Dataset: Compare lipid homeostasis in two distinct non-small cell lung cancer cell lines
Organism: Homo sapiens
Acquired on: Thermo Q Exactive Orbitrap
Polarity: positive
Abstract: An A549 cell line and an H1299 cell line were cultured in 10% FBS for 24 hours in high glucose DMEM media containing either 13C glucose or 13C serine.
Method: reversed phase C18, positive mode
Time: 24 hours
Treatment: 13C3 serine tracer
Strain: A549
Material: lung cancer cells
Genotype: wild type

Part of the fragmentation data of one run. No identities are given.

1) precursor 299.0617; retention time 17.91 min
299.0624   43.7
285.0275   100.0
283.0473   40.5
268.9960   18.6
267.0181   7.7
198.0591   5.5
91.0574   13.4
73.0466   7.4

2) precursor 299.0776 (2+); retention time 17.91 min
301.0587   100.0
285.0273   17.1
283.0487   11.4
268.9958   3.6
227.0403   2.7

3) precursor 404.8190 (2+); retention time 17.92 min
306.8519   14.7
284.8695   19.0
164.9203   100.0

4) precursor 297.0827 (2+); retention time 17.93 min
299.0610   100.0
283.0298   19.3
281.0501   9.5
266.9985   4.1
225.0424   2.4
91.0571   3.0
73.0467   2.4

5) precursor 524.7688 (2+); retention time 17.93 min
404.8183   4.3
306.8510   100.0
284.8690   47.6
272.7583   3.1
238.5133   2.8
229.0141   3.1
215.1939   3.5
201.9075   2.9
164.9202   89.3
144.2045   3.1
90.6794   2.5
77.6070   2.8
59.1282   2.6
56.2635   2.5
54.3495   2.4
53.1261   2.2

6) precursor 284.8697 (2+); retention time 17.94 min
303.0552   4.0
164.9202   100.0

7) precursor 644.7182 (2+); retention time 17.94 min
616.7112   5.7
534.4068   4.9
499.8465   5.3
463.9750   4.6
426.8004   30.9
356.1188   4.9
334.4100   4.7
318.7361   5.1
306.8512   100.0
291.0849   4.8
284.8690   23.1
202.1915   4.8
170.1816   4.8
164.9207   20.4
129.4289   4.1
91.7946   3.8
91.6245   3.8
91.1402   4.9

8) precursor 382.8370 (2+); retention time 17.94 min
302.8676   2.4
284.8691   17.4
164.9203   100.0
142.9379   6.5

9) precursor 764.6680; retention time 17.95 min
697.0133   9.5
448.7809   33.5
426.7985   28.9
355.2786   9.1
347.9193   10.4
341.1989   9.6
306.8516   100.0
294.1099   9.4
242.0067   8.1
209.7943   9.5
201.7895   10.7
112.1253   8.8
89.9609   8.0
84.9823   7.3
82.9934   9.0
76.8735   7.6
54.0650   7.1

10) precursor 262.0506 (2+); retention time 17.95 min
262.0500   83.9
244.0401   23.5
202.9768   100.0
197.4669   3.3
195.7440   2.9
164.9210   3.5
161.4045   3.2
126.3983   3.1
121.3312   3.4
118.9160   3.1
114.0699   2.4
104.1686   2.7
86.0963   53.4
80.6322   2.5
60.0808   10.8
59.9652   2.9
53.9337   2.2
53.8510   2.4

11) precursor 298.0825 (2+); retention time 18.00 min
300.0617   100.0
284.0304   20.5
282.0501   9.9
267.9976   3.4
91.0572   3.0
73.0467   2.1

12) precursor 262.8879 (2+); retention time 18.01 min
203.9765   2.2
164.9202   100.0
142.9383   44.0
104.9922   5.5

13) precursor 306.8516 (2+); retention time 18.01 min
306.8507   8.8
215.7202   2.1
204.3440   2.4
164.9201   100.0
150.6290   2.3
144.2321   2.8
130.0498   3.4
114.6729   2.1
112.9036   2.1
109.0397   2.1
84.0445   2.3
65.4128   2.2

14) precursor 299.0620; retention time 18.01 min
299.0608   37.5
285.0269   100.0
283.0489   45.5
268.9967   13.9
227.0398   11.5
198.9755   6.2
162.1948   5.2
91.0572   16.8
73.0467   9.7
63.0061   4.7
55.9219   5.8

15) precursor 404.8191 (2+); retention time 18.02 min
306.8511   13.6
284.8694   15.7
164.9202   100.0

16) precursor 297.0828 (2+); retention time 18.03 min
299.0609   100.0
283.0298   19.3
281.0500   10.0
266.9982   3.2
225.0425   2.5
91.0572   2.9
73.0467   2.6

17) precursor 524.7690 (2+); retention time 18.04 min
484.9709   4.9
446.5272   5.5
426.7958   7.8
404.8146   6.1
306.8516   100.0
284.8696   56.9
164.9203   99.2
125.9325   4.1
108.4151   4.3
91.1787   4.2
63.5261   4.9
62.8823   4.0
51.1060   3.8
50.3995   4.1

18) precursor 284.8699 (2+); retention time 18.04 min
303.0565   4.7
164.9203   100.0

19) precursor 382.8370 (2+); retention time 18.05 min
318.8416   2.5
302.8671   3.0
284.8697   22.6
262.8882   2.7
164.9202   100.0
142.9381   7.3

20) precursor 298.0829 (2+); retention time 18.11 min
300.0617   100.0
284.0302   19.4
282.0515   10.2
267.9991   2.7

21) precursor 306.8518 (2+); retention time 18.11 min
306.8509   9.3
255.0214   2.5
215.4676   2.2
206.9499   2.3
177.0330   2.9
164.9202   100.0
147.2109   2.4
130.0490   2.9
115.5348   2.3
84.0441   4.3
77.6655   2.3
53.8555   2.2

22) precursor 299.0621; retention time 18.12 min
299.0622   40.7
285.0274   100.0
283.0483   45.6
281.0504   5.9
268.9958   13.0
267.0173   8.8
150.0046   4.6
100.8503   4.3
93.0542   4.7
91.0570   8.3
73.0466   8.2
72.9771   5.0

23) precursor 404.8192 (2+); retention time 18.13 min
306.8506   14.9
284.8693   20.3
164.9202   100.0

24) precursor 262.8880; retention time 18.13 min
214.7317   100.0

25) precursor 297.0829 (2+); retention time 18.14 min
299.0609   100.0
283.0297   18.9
281.0501   9.7
266.9980   3.1
225.0425   2.5
91.0572   2.8
73.0466   2.5

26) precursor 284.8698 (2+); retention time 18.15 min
303.0565   6.0
164.9202   100.0

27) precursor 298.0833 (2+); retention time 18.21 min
300.0613   100.0
284.0300   18.8
282.0509   10.1
268.0005   2.4

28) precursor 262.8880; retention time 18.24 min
1704.5358   100.0
1353.8784   82.0
590.1393   74.2
315.9639   48.6

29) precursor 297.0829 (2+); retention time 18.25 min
299.0609   100.0
283.0297   20.0
281.0501   9.2
266.9981   3.2
225.0425   2.4
91.0571   3.7
73.0466   2.3

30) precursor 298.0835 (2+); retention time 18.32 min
300.0617   100.0
284.0300   18.8
283.0309   2.0
282.0508   9.7
267.9989   3.5
226.0428   2.0

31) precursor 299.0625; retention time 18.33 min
299.0610   45.2
285.0275   100.0
283.0488   47.9
270.0811   6.7
269.1173   5.2
268.9955   13.2
267.0159   7.7
249.7784   5.4
164.9210   6.0
93.0538   6.2
91.0572   9.0
75.0594   4.9
73.8984   4.3
73.0466   8.1

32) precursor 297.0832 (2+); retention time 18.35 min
299.0610   100.0
283.0296   17.8
281.0502   9.1
266.9981   3.0
225.0414   2.1
91.0572   3.0

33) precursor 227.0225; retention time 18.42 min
215.7503   45.2
181.9455   54.2
170.0532   100.0
110.0715   52.2
101.1372   48.5
62.9820   47.1
55.0056   35.9

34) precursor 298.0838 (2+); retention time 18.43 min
300.0617   100.0
284.0305   19.1
282.0506   10.4
267.9997   3.6
266.0185   2.0
91.0570   2.2

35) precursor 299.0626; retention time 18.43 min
299.0628   44.4
285.0274   100.0
283.0487   61.3
268.9971   16.7
227.0388   8.6
225.0405   5.9
156.1715   6.4
144.0007   5.1
123.8944   6.1
91.0574   8.1
84.9644   5.2
73.0468   6.4

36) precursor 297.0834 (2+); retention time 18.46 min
299.0611   100.0
283.0299   18.8
281.0503   9.3
266.9982   3.8
225.0429   2.5
91.0573   3.3
73.0467   2.6

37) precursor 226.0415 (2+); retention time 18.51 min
230.0197   11.5
228.0402   100.0
214.1906   3.5
213.1587   3.7
174.5678   3.7
123.3132   3.6
121.3135   3.5
113.6532   4.7
106.4315   3.4
91.0542   17.9
86.3692   3.3
78.3131   3.7
73.6760   2.8
60.9414   2.8
57.3563   3.2
51.9485   2.9
50.9247   2.5

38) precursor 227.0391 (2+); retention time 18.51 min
229.0366   100.0
227.0362   13.8
213.2594   10.6
184.3025   12.1
106.5747   13.1
106.3509   9.9
61.1657   9.3
58.0857   8.7
56.3109   9.2
51.9934   8.9

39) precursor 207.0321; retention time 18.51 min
207.0321   100.0
196.9715   22.0
88.9742   19.6
53.0734   16.4

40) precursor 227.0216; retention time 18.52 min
216.8943   100.0
77.4336   95.6
63.2789   81.8
59.1312   62.1
55.5011   73.7

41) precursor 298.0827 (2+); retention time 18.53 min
300.0617   100.0
284.0302   17.1
282.0511   9.4
267.9992   3.1
91.0572   2.1

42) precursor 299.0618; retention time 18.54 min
299.0613   16.2
285.0275   100.0
283.0465   56.8
268.9963   19.3
267.0172   12.2
73.0467   14.0

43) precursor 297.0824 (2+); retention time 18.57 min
299.0609   100.0
283.0297   19.9
281.0501   9.8
266.9980   3.4
225.0424   2.4
91.0572   2.7
73.0467   2.8

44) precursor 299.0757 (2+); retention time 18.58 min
301.0587   100.0
285.0273   19.6
283.0477   10.0
268.9966   3.4
267.0172   2.0
73.0466   2.6

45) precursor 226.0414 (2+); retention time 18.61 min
230.0197   11.0
228.0404   100.0
226.0416   2.3
91.0541   6.3

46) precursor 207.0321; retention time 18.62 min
207.0311   100.0
190.9986   17.1
91.0570   10.5
80.0502   8.5
73.0470   8.3
63.8830   7.9

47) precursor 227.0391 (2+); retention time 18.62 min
245.2591   5.3
231.0166   15.3
229.0367   100.0
146.1001   5.6
126.1876   5.3
53.7343   3.9

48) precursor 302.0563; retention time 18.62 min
204.9617   100.0
195.8734   72.0
154.0540   86.6
94.0706   86.0

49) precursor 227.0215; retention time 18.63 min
107.0040   100.0
102.9534   87.1
89.0092   93.4
77.9656   84.0
64.0579   80.4
59.9868   83.7
50.0337   80.6

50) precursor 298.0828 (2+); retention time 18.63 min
300.0617   100.0
284.0303   19.4
282.0505   9.4
267.9987   3.0
91.0572   2.6

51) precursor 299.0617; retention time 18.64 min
285.0271   100.0
283.0484   57.1
268.9977   9.7
267.0183   13.5
227.0404   9.6
146.0060   7.6
73.0468   12.8

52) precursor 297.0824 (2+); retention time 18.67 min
299.0610   100.0
283.0298   19.1
281.0501   10.5
266.9989   3.2
265.0189   2.4
225.0423   2.4
91.0572   2.7
73.0467   2.9

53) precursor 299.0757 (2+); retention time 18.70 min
301.0589   100.0
285.0268   18.5
283.0479   9.2
268.9959   4.1
73.0468   2.2

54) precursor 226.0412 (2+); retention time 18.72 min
230.0195   10.4
229.0189   2.5
228.0403   100.0
226.0420   2.4
91.0542   2.4

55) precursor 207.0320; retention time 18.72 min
207.0310   100.0
192.9799   16.5
192.0085   8.2
191.0009   11.5
174.7949   7.6
164.9389   7.8
91.0573   9.9
88.9923   8.4

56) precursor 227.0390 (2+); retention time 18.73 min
231.0167   8.7
229.0367   100.0
227.0380   6.2
220.7778   4.8
176.5435   4.6
170.9456   4.3
165.1712   4.0
125.1920   4.2
104.8189   5.0
100.8494   3.6
89.0269   3.4
78.0373   4.2
62.9443   3.5
60.4880   4.0

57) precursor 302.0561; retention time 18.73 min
288.1372   95.2
285.8960   90.8
205.3446   100.0
121.3705   86.1
106.9047   86.6
88.8002   79.2
62.2111   72.7
56.4980   85.6
55.6725   85.2

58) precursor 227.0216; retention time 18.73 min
172.9229   95.6
116.0299   81.1
93.0843   88.1
92.0579   73.6
69.0700   100.0
63.8979   71.8

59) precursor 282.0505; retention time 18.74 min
282.0508   100.0
267.9985   41.8
266.9979   4.8
266.0187   19.8
249.9890   2.2
142.9934   1.7
123.1470   1.8
120.1514   1.9
108.8598   1.7
97.1008   1.8
92.0567   7.4
91.0571   18.2
74.0500   2.1
74.0462   3.1
73.0466   10.2
57.0697   1.7

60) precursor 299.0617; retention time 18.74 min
285.0275   100.0
283.0471   49.6
268.9974   15.8
191.0881   7.8
106.8593   7.4
93.0545   9.9
91.0573   8.2
73.0468   11.3
59.9767   7.9

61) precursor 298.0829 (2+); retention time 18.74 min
300.0616   100.0
284.0303   19.3
282.0508   10.4
267.9990   3.5
91.0573   2.5

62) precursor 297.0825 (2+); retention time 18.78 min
299.0610   100.0
283.0298   18.5
281.0504   10.4
266.9986   3.3
225.0428   2.6
91.0573   2.2
73.0467   3.2

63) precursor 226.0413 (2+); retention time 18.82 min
230.0197   11.5
228.0404   100.0
226.0415   2.4
91.0539   2.4

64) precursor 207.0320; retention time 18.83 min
207.0310   100.0
192.9804   11.9
191.0007   18.1
91.0571   7.7
75.0259   9.4
73.0468   12.7

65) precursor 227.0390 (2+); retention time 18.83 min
231.0172   9.3
229.0369   100.0
158.2372   3.8
139.6231   5.6
70.9045   4.2

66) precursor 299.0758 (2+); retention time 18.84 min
301.0589   100.0
285.0270   20.7
283.0476   11.1
268.9960   3.2
267.0162   2.3
73.0467   2.6

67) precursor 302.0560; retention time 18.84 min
203.3669   87.6
181.5885   100.0
152.9230   83.4
104.4632   95.5
88.3064   81.0
77.2039   81.2
59.8251   73.3
56.1630   74.7
52.8898   69.1

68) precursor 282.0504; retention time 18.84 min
282.0506   100.0
267.9988   47.1
266.9992   3.7
266.0191   19.4
249.9885   2.1
245.9561   1.8
141.8184   2.0
92.0564   3.0
91.0572   18.1
74.0464   2.7
73.0467   15.2
57.0699   1.7

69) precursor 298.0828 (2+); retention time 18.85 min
300.0616   100.0
284.0302   18.4
282.0504   10.1
267.9986   3.2
91.0572   2.1

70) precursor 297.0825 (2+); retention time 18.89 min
299.0610   100.0
283.0298   19.3
281.0502   10.6
266.9987   3.7
265.0183   2.1
225.0428   2.3
91.0572   2.1
73.0467   2.9

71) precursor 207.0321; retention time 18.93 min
207.0310   100.0
192.9818   13.1
191.0016   17.5
176.9857   9.2
129.0666   8.5
104.0034   6.6
91.0571   7.6
73.0470   8.4
58.9911   6.7

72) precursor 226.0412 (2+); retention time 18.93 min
230.0193   11.6
229.0194   2.0
228.0400   100.0
226.0423   2.1
91.0539   3.1

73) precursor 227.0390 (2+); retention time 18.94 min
244.6265   4.0
231.0179   14.4
229.0370   100.0
205.5371   3.6
111.3545   3.5
96.9516   3.9
89.0199   4.9
82.1479   3.7
71.6210   3.0
65.4567   3.2
63.9106   3.6
60.5949   3.3
58.7903   3.1

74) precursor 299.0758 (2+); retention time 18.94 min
301.0587   100.0
285.0274   20.2
283.0491   9.5
267.0167   3.1
